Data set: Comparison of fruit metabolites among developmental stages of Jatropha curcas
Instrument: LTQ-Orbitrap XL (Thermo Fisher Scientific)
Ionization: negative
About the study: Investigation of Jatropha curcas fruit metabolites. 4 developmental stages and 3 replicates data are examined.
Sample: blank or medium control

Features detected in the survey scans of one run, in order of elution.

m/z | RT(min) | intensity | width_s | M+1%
964.505 | 32.88 | 4.2e4 | 28 | -
577.198 | 32.91 | 4.4e4 | 44 | -
268.961 | 32.91 | 3.9e4 | 21 | -
405.266 | 32.91 | 3.2e4 | 20 | -
220.967 | 32.91 | 3.0e4 | 16 | -
229.144 | 32.91 | 2.6e4 | 11 | -
198.996 | 32.91 | 2.1e4 | 14 | -
577.014 | 32.94 | 4.3e4 | 16 | -
792.058 | 32.94 | 3.5e4 | 67 | -
385.081 | 32.97 | 3.6e4 | 9 | -
321.173 | 33.03 | 4.8e4 | 71 | -
208.058 | 33.03 | 2.2e4 | 14 | -
1162.673 | 33.06 | 4.5e4 | 57 | -
431.219 | 33.09 | 5.5e4 | 34 | -
349.098 | 33.09 | 3.9e4 | 20 | -
220.965 | 33.09 | 3.4e4 | 11 | -
162.048 | 33.09 | 2.3e4 | 14 | -
323.125 | 33.12 | 3.4e4 | 12 | -
256.935 | 33.12 | 2.7e4 | 16 | -
180.989 | 33.15 | 3.9e4 | 83 | -
188.733 | 33.15 | 3.5e4 | 62 | -
775.547 | 33.15 | 3.0e4 | 11 | -
177.040 | 33.18 | 5.0e4 | 133 | -
160.842 | 33.18 | 4.1e4 | 25 | -
188.737 | 33.18 | 2.8e4 | 30 | -
185.001 | 33.18 | 2.8e4 | 14 | -
396.102 | 33.21 | 4.9e4 | 76 | -
576.992 | 33.24 | 4.7e4 | 16 | -
951.071 | 33.24 | 3.5e4 | 20 | -
577.041 | 33.26 | 4.7e4 | 18 | -
265.970 | 33.26 | 2.8e4 | 16 | -
1041.602 | 33.32 | 4.8e4 | 50 | -
688.580 | 33.32 | 3.2e4 | 11 | -
220.967 | 33.35 | 2.9e4 | 23 | -
218.958 | 33.41 | 4.3e4 | 34 | -
577.045 | 33.41 | 3.9e4 | 23 | -
577.252 | 33.44 | 4.2e4 | 18 | -
421.117 | 33.47 | 3.9e4 | 49 | -
194.988 | 33.50 | 4.0e4 | 28 | -
577.127 | 33.53 | 6.0e4 | 14 | -
140.986 | 33.53 | 3.2e4 | 14 | -
576.918 | 33.56 | 5.3e4 | 12 | -
728.271 | 33.56 | 4.1e4 | 37 | -
124.980 | 33.56 | 3.7e4 | 65 | -
529.167 | 33.56 | 3.5e4 | 25 | -
403.251 | 33.59 | 4.6e4 | 12 | -
1137.657 | 33.62 | 3.7e4 | 30 | -
720.195 | 33.65 | 4.4e4 | 74 | -
964.503 | 33.68 | 3.5e4 | 14 | -
180.989 | 33.68 | 3.4e4 | 25 | -
478.058 | 33.68 | 3.0e4 | 26 | -
348.109 | 33.71 | 4.9e4 | 37 | -
375.293 | 33.71 | 4.6e4 | 80 | -
323.125 | 33.71 | 4.2e4 | 95 | -
577.218 | 33.71 | 4.2e4 | 14 | -
220.965 | 33.71 | 3.4e4 | 34 | -
188.735 | 33.71 | 2.7e4 | 30 | -
1101.685 | 33.71 | 2.6e4 | 19 | -
577.327 | 33.74 | 4.2e4 | 25 | -
128.035 | 33.77 | 4.1e4 | 25 | -
198.016 | 33.77 | 3.4e4 | 58 | -
432.062 | 33.85 | 5.7e4 | 175 | -
964.505 | 33.85 | 4.3e4 | 39 | -
288.946 | 33.85 | 2.8e4 | 11 | -
943.310 | 33.85 | 2.7e4 | 12 | -
577.235 | 33.88 | 5.4e4 | 16 | -
198.021 | 33.91 | 2.4e4 | 18 | -
577.361 | 33.94 | 5.3e4 | 16 | -
577.265 | 33.94 | 4.7e4 | 60 | -
728.271 | 33.94 | 3.8e4 | 34 | -
184.061 | 33.94 | 3.5e4 | 37 | -
220.966 | 33.97 | 4.6e4 | 23 | -
348.091 | 33.97 | 3.8e4 | 18 | -
577.348 | 33.97 | 3.0e4 | 26 | -
688.579 | 33.97 | 2.8e4 | 19 | -
836.356 | 34.00 | 4.9e4 | 108 | -
1053.279 | 34.00 | 3.8e4 | 18 | -
577.163 | 34.00 | 3.4e4 | 12 | -
792.073 | 34.00 | 3.1e4 | 11 | -
149.045 | 34.00 | 3.0e4 | 18 | -
304.100 | 34.00 | 2.3e4 | 9 | -
173.045 | 34.03 | 3.4e4 | 26 | -
1042.611 | 34.06 | 3.4e4 | 14 | -
222.964 | 34.09 | 2.1e4 | 12 | -
577.214 | 34.12 | 5.7e4 | 12 | -
219.051 | 34.12 | 3.7e4 | 71 | -
253.056 | 34.15 | 3.2e4 | 11 | -
577.040 | 34.21 | 5.2e4 | 35 | -
649.364 | 34.27 | 5.5e4 | 87 | -
576.984 | 34.27 | 5.2e4 | 16 | -
128.035 | 34.27 | 5.0e4 | 49 | -
405.267 | 34.27 | 4.2e4 | 16 | -
1324.648 | 34.27 | 4.1e4 | 53 | -
288.946 | 34.27 | 3.3e4 | 12 | -
281.957 | 34.27 | 3.1e4 | 23 | -
188.736 | 34.27 | 2.3e4 | 14 | -
180.989 | 34.30 | 3.9e4 | 19 | -
1041.634 | 34.32 | 2.8e4 | 16 | -
220.965 | 34.35 | 4.9e4 | 41 | -
577.137 | 34.35 | 3.9e4 | 44 | -
173.045 | 34.35 | 3.4e4 | 28 | -
1041.604 | 34.38 | 4.3e4 | 39 | -
576.875 | 34.38 | 4.0e4 | 12 | -
688.578 | 34.38 | 3.3e4 | 11 | -
576.961 | 34.41 | 5.0e4 | 19 | -
222.963 | 34.41 | 2.6e4 | 16 | -
577.026 | 34.44 | 4.3e4 | 25 | -
927.285 | 34.44 | 3.5e4 | 14 | -
700.208 | 34.47 | 4.8e4 | 155 | -
421.117 | 34.47 | 4.1e4 | 18 | -
729.235 | 34.47 | 3.5e4 | 12 | -
403.251 | 34.47 | 3.2e4 | 21 | -
576.913 | 34.50 | 4.1e4 | 12 | -
219.050 | 34.53 | 3.6e4 | 16 | -
188.735 | 34.53 | 3.3e4 | 37 | -
577.058 | 34.56 | 3.9e4 | 25 | -
577.174 | 34.56 | 3.5e4 | 16 | -
492.125 | 34.59 | 5.6e4 | 69 | -
115.003 | 34.59 | 5.1e4 | 76 | -
387.285 | 34.59 | 4.9e4 | 11 | -
160.842 | 34.59 | 4.6e4 | 58 | -
244.985 | 34.59 | 4.1e4 | 23 | -
219.845 | 34.59 | 4.1e4 | 21 | -
577.189 | 34.62 | 4.9e4 | 16 | -
577.103 | 34.62 | 4.5e4 | 14 | -
149.045 | 34.62 | 3.1e4 | 25 | -
198.015 | 34.62 | 2.8e4 | 35 | -
325.183 | 34.65 | 4.1e4 | 14 | -
1041.635 | 34.65 | 3.6e4 | 28 | -
288.946 | 34.68 | 4.9e4 | 23 | -
577.369 | 34.68 | 4.2e4 | 30 | -
1042.609 | 34.68 | 4.1e4 | 35 | -
1324.646 | 34.68 | 4.1e4 | 21 | -
577.236 | 34.71 | 4.6e4 | 26 | -
208.055 | 34.71 | 3.2e4 | 23 | -
728.270 | 34.74 | 5.1e4 | 90 | -
577.398 | 34.74 | 2.1e4 | 12 | -
577.414 | 34.77 | 4.1e4 | 16 | -
1100.678 | 34.80 | 6.1e4 | 97 | -
577.337 | 34.80 | 5.1e4 | 44 | -
348.109 | 34.83 | 5.4e4 | 65 | -
577.491 | 34.83 | 4.7e4 | 12 | -
144.991 | 34.85 | 5.8e4 | 94 | -
577.477 | 34.85 | 4.1e4 | 23 | -
577.511 | 34.85 | 3.2e4 | 18 | -
180.989 | 34.85 | 3.0e4 | 19 | -
1137.651 | 34.85 | 3.0e4 | 26 | -
348.089 | 34.85 | 3.0e4 | 16 | -
796.310 | 34.85 | 2.5e4 | 9 | -
867.291 | 34.88 | 5.2e4 | 65 | -
321.173 | 34.88 | 4.8e4 | 34 | -
162.839 | 34.88 | 3.8e4 | 28 | -
478.058 | 34.91 | 4.8e4 | 41 | -
222.963 | 34.94 | 3.9e4 | 21 | -
577.458 | 34.97 | 4.0e4 | 19 | -
447.251 | 34.97 | 3.6e4 | 25 | -
173.045 | 35.00 | 3.2e4 | 16 | -
403.251 | 35.00 | 2.9e4 | 21 | -
577.325 | 35.03 | 5.6e4 | 11 | -
494.031 | 35.03 | 3.3e4 | 12 | -
176.038 | 35.03 | 2.9e4 | 16 | -
577.388 | 35.06 | 4.6e4 | 16 | -
720.195 | 35.06 | 3.8e4 | 42 | -
344.978 | 35.06 | 3.0e4 | 11 | -
577.237 | 35.09 | 5.1e4 | 26 | -
1101.682 | 35.09 | 3.2e4 | 14 | -
188.671 | 35.09 | 2.7e4 | 12 | -
577.222 | 35.12 | 5.5e4 | 18 | -
661.388 | 35.12 | 4.4e4 | 11 | -
220.966 | 35.12 | 3.8e4 | 42 | -
776.550 | 35.12 | 3.1e4 | 44 | -
653.202 | 35.12 | 2.8e4 | 14 | -
219.050 | 35.15 | 4.0e4 | 67 | -
288.946 | 35.15 | 3.7e4 | 11 | -
124.980 | 35.15 | 3.1e4 | 18 | -
188.738 | 35.18 | 2.7e4 | 34 | -
198.018 | 35.18 | 2.7e4 | 16 | -
304.099 | 35.18 | 2.3e4 | 9 | -
577.126 | 35.21 | 4.9e4 | 11 | -
323.125 | 35.21 | 4.3e4 | 34 | -
129.019 | 35.21 | 4.1e4 | 90 | -
325.183 | 35.21 | 4.0e4 | 34 | -
198.012 | 35.21 | 2.9e4 | 14 | -
119.035 | 35.24 | 5.6e4 | 56 | -
577.250 | 35.24 | 4.8e4 | 35 | -
188.679 | 35.24 | 2.7e4 | 42 | -
751.539 | 35.24 | 2.2e4 | 12 | -
208.058 | 35.24 | 1.9e4 | 14 | -
321.173 | 35.27 | 3.9e4 | 18 | -
294.981 | 35.30 | 3.3e4 | 16 | -
688.579 | 35.35 | 4.3e4 | 44 | -
220.965 | 35.35 | 3.2e4 | 26 | -
577.399 | 35.38 | 5.5e4 | 34 | -
124.980 | 35.38 | 3.2e4 | 21 | -
1137.655 | 35.41 | 4.0e4 | 90 | -
577.217 | 35.44 | 5.2e4 | 9 | -
577.203 | 35.44 | 4.1e4 | 25 | 61
253.056 | 35.44 | 3.6e4 | 21 | -
198.014 | 35.44 | 3.3e4 | 18 | -
678.395 | 35.47 | 3.4e4 | 11 | -
421.117 | 35.50 | 3.4e4 | 23 | -
289.183 | 35.56 | 3.7e4 | 12 | -
173.045 | 35.59 | 5.1e4 | 19 | -
478.058 | 35.59 | 3.9e4 | 11 | -
160.842 | 35.62 | 4.2e4 | 58 | -
776.550 | 35.62 | 4.0e4 | 21 | -
577.299 | 35.62 | 3.5e4 | 14 | -
577.180 | 35.68 | 4.1e4 | 26 | -
265.147 | 35.68 | 3.1e4 | 12 | -
165.954 | 35.68 | 2.7e4 | 16 | -
188.736 | 35.71 | 3.3e4 | 25 | -
577.093 | 35.71 | 3.3e4 | 12 | -
649.363 | 35.74 | 5.2e4 | 14 | -
829.317 | 35.74 | 5.0e4 | 71 | -
188.677 | 35.74 | 2.9e4 | 60 | -
573.067 | 35.77 | 5.7e4 | 41 | -
577.311 | 35.77 | 2.8e4 | 12 | -
180.989 | 35.77 | 2.4e4 | 32 | -
577.030 | 35.80 | 3.9e4 | 11 | -
403.251 | 35.80 | 3.9e4 | 48 | -
198.010 | 35.80 | 2.3e4 | 11 | -
1041.634 | 35.83 | 5.0e4 | 44 | -
453.269 | 35.91 | 3.1e4 | 19 | -
199.161 | 35.91 | 2.7e4 | 19 | -
323.125 | 35.94 | 3.3e4 | 18 | -
577.002 | 35.97 | 6.1e4 | 14 | -
576.983 | 35.97 | 5.4e4 | 16 | -
435.241 | 35.97 | 4.4e4 | 48 | -
878.332 | 36.00 | 4.1e4 | 71 | -
1324.646 | 36.00 | 3.7e4 | 14 | -
173.045 | 36.00 | 2.7e4 | 14 | -
177.040 | 36.03 | 4.7e4 | 86 | -
421.117 | 36.03 | 4.7e4 | 19 | -
577.228 | 36.03 | 3.6e4 | 16 | -
1041.636 | 36.06 | 3.6e4 | 9 | -
829.317 | 36.09 | 4.7e4 | 26 | -
479.240 | 36.09 | 3.5e4 | 30 | -
577.032 | 36.09 | 3.4e4 | 14 | -
1162.671 | 36.12 | 4.2e4 | 46 | -
577.153 | 36.15 | 3.8e4 | 18 | -
198.013 | 36.15 | 3.3e4 | 35 | -
927.286 | 36.18 | 4.3e4 | 26 | -
783.347 | 36.21 | 4.4e4 | 55 | -
180.989 | 36.24 | 4.0e4 | 33 | -
220.966 | 36.24 | 3.6e4 | 71 | -
149.045 | 36.24 | 2.4e4 | 12 | -
208.057 | 36.24 | 2.1e4 | 11 | -
653.203 | 36.27 | 5.3e4 | 67 | -
720.194 | 36.27 | 4.5e4 | 26 | -
678.396 | 36.27 | 4.0e4 | 18 | -
716.222 | 36.27 | 3.4e4 | 11 | -
577.372 | 36.30 | 5.6e4 | 28 | -
198.014 | 36.30 | 3.2e4 | 18 | -
655.200 | 36.30 | 2.9e4 | 21 | -
1041.608 | 36.33 | 5.4e4 | 9 | -
577.333 | 36.33 | 5.1e4 | 18 | -
1163.675 | 36.35 | 3.0e4 | 18 | -
184.061 | 36.35 | 2.2e4 | 14 | -
386.075 | 36.38 | 4.9e4 | 21 | -
761.595 | 36.38 | 3.7e4 | 65 | -
391.287 | 36.38 | 3.0e4 | 19 | -
577.462 | 36.41 | 4.7e4 | 14 | -
344.978 | 36.41 | 3.4e4 | 11 | -
417.092 | 36.44 | 3.5e4 | 11 | -
421.117 | 36.44 | 3.5e4 | 11 | -
697.479 | 36.44 | 3.3e4 | 25 | -
280.982 | 36.44 | 2.7e4 | 21 | -
219.050 | 36.47 | 3.7e4 | 23 | -
735.165 | 36.47 | 2.9e4 | 14 | -
577.456 | 36.50 | 5.2e4 | 17 | -
577.415 | 36.50 | 5.0e4 | 24 | -
321.173 | 36.50 | 3.6e4 | 14 | -
577.562 | 36.53 | 5.7e4 | 19 | -
1181.435 | 36.53 | 5.6e4 | 52 | -
349.098 | 36.53 | 5.0e4 | 31 | -
577.509 | 36.53 | 4.8e4 | 19 | -
180.059 | 36.53 | 3.6e4 | 36 | -
829.318 | 36.56 | 6.0e4 | 12 | -
188.725 | 36.56 | 4.5e4 | 125 | -
1099.678 | 36.59 | 6.2e4 | 14 | -
194.988 | 36.59 | 4.0e4 | 22 | -
577.395 | 36.62 | 5.5e4 | 20 | -
577.497 | 36.62 | 5.4e4 | 21 | -
577.474 | 36.62 | 4.3e4 | 13 | -
323.125 | 36.62 | 3.0e4 | 32 | -
577.524 | 36.65 | 4.2e4 | 13 | -
348.089 | 36.65 | 4.1e4 | 52 | -
188.679 | 36.65 | 3.0e4 | 76 | -
796.308 | 36.65 | 2.7e4 | 10 | -
198.019 | 36.65 | 2.3e4 | 15 | -
188.707 | 36.67 | 5.6e4 | 444 | -
128.959 | 36.67 | 5.4e4 | 115 | -
177.040 | 36.67 | 4.7e4 | 98 | -
288.946 | 36.67 | 3.3e4 | 23 | -
188.737 | 36.67 | 3.2e4 | 60 | -
542.125 | 36.70 | 5.8e4 | 15 | -
188.705 | 36.73 | 5.7e4 | 453 | -
319.058 | 36.73 | 5.7e4 | 11 | -
188.709 | 36.73 | 5.4e4 | 412 | -
894.653 | 36.73 | 4.9e4 | 13 | -
893.649 | 36.73 | 3.8e4 | 6 | -
1001.611 | 36.73 | 3.1e4 | 11 | -
188.707 | 36.75 | 5.7e4 | 543 | -
251.091 | 36.75 | 5.6e4 | 8 | -
188.706 | 36.75 | 5.5e4 | 428 | -
188.705 | 36.75 | 5.5e4 | 624 | -
188.704 | 36.78 | 6.0e4 | 583 | -
397.001 | 36.78 | 4.1e4 | 8 | -
162.839 | 36.78 | 3.5e4 | 23 | -
188.740 | 36.81 | 2.8e4 | 20 | -
671.230 | 36.81 | 2.7e4 | 22 | -
245.043 | 36.84 | 2.6e4 | 18 | -
577.286 | 36.86 | 4.5e4 | 45 | -
577.437 | 36.86 | 4.3e4 | 10 | -
222.963 | 36.86 | 3.2e4 | 57 | -
160.842 | 36.86 | 2.5e4 | 7 | -
198.012 | 36.92 | 3.1e4 | 15 | -
403.251 | 36.95 | 5.8e4 | 74 | -
304.099 | 36.95 | 3.4e4 | 22 | -
1042.616 | 36.98 | 4.0e4 | 19 | -
1053.283 | 36.98 | 3.2e4 | 33 | -
380.127 | 36.98 | 2.4e4 | 18 | -
444.089 | 37.01 | 4.5e4 | 21 | -
577.456 | 37.01 | 3.6e4 | 14 | -
446.068 | 37.01 | 3.4e4 | 9 | -
668.250 | 37.07 | 2.5e4 | 19 | -
577.273 | 37.10 | 4.8e4 | 14 | -
220.967 | 37.10 | 4.2e4 | 26 | -
220.966 | 37.10 | 4.2e4 | 41 | -
677.548 | 37.10 | 3.9e4 | 37 | -
180.989 | 37.10 | 3.7e4 | 28 | -
782.343 | 37.13 | 5.4e4 | 16 | -
577.325 | 37.13 | 5.0e4 | 23 | -
577.225 | 37.13 | 3.7e4 | 16 | -
868.293 | 37.13 | 3.0e4 | 16 | -
529.167 | 37.16 | 3.9e4 | 23 | -
1137.653 | 37.16 | 3.7e4 | 81 | -
198.014 | 37.16 | 3.6e4 | 19 | -
728.271 | 37.16 | 3.5e4 | 9 | -
577.420 | 37.19 | 5.9e4 | 21 | -
188.700 | 37.19 | 5.8e4 | 339 | -
577.242 | 37.19 | 4.5e4 | 11 | -
964.504 | 37.19 | 3.8e4 | 107 | -
288.946 | 37.19 | 2.7e4 | 18 | -
215.032 | 37.22 | 3.7e4 | 30 | -
878.333 | 37.24 | 5.0e4 | 14 | -
128.035 | 37.27 | 4.3e4 | 30 | -
348.109 | 37.27 | 4.3e4 | 12 | -
431.219 | 37.30 | 5.9e4 | 56 | -
861.539 | 37.30 | 3.2e4 | 9 | -
421.117 | 37.33 | 5.1e4 | 70 | -
321.173 | 37.33 | 3.3e4 | 30 | -
380.128 | 37.33 | 2.8e4 | 14 | -
704.566 | 37.33 | 2.5e4 | 16 | -
792.056 | 37.39 | 3.7e4 | 34 | -
244.145 | 37.39 | 3.4e4 | 18 | -
490.128 | 37.42 | 5.7e4 | 143 | -
566.344 | 37.42 | 5.6e4 | 30 | -
576.976 | 37.42 | 5.1e4 | 9 | -
401.021 | 37.42 | 4.7e4 | 67 | -
1041.633 | 37.42 | 3.6e4 | 53 | -
149.045 | 37.45 | 3.2e4 | 25 | -
304.098 | 37.45 | 2.5e4 | 12 | -
215.032 | 37.48 | 4.7e4 | 48 | -
124.980 | 37.48 | 4.6e4 | 112 | -
396.103 | 37.48 | 4.3e4 | 46 | -
386.075 | 37.51 | 5.1e4 | 99 | -
184.061 | 37.51 | 3.0e4 | 9 | -
577.120 | 37.54 | 4.6e4 | 18 | -
577.153 | 37.57 | 4.6e4 | 26 | -
188.743 | 37.57 | 2.4e4 | 14 | -
577.204 | 37.60 | 4.5e4 | 16 | -
129.019 | 37.63 | 4.6e4 | 108 | -
577.320 | 37.63 | 4.1e4 | 11 | -
1042.610 | 37.63 | 3.8e4 | 21 | -
180.989 | 37.66 | 4.3e4 | 58 | -
180.059 | 37.66 | 4.1e4 | 53 | -
173.045 | 37.66 | 3.4e4 | 21 | -
344.978 | 37.66 | 2.9e4 | 9 | -
573.067 | 37.69 | 4.6e4 | 56 | -
323.125 | 37.77 | 4.4e4 | 94 | -
244.145 | 37.77 | 3.7e4 | 7 | -
188.739 | 37.77 | 2.6e4 | 12 | -
385.082 | 37.77 | 2.6e4 | 12 | -
188.736 | 37.77 | 2.4e4 | 34 | -
577.275 | 37.80 | 5.3e4 | 25 | -
1324.645 | 37.80 | 3.3e4 | 16 | -
700.208 | 37.83 | 5.1e4 | 55 | -
577.309 | 37.83 | 4.3e4 | 16 | -
288.945 | 37.83 | 2.9e4 | 23 | -
208.058 | 37.83 | 2.4e4 | 16 | -
180.059 | 37.86 | 4.1e4 | 34 | -
577.322 | 37.86 | 3.8e4 | 11 | -
321.173 | 37.86 | 2.8e4 | 30 | -
1100.682 | 37.92 | 4.3e4 | 7 | -
677.546 | 37.92 | 3.9e4 | 25 | -
349.098 | 37.95 | 5.7e4 | 14 | -
218.958 | 37.95 | 5.6e4 | 25 | -
751.538 | 37.95 | 4.7e4 | 42 | -
115.003 | 37.95 | 4.6e4 | 53 | -
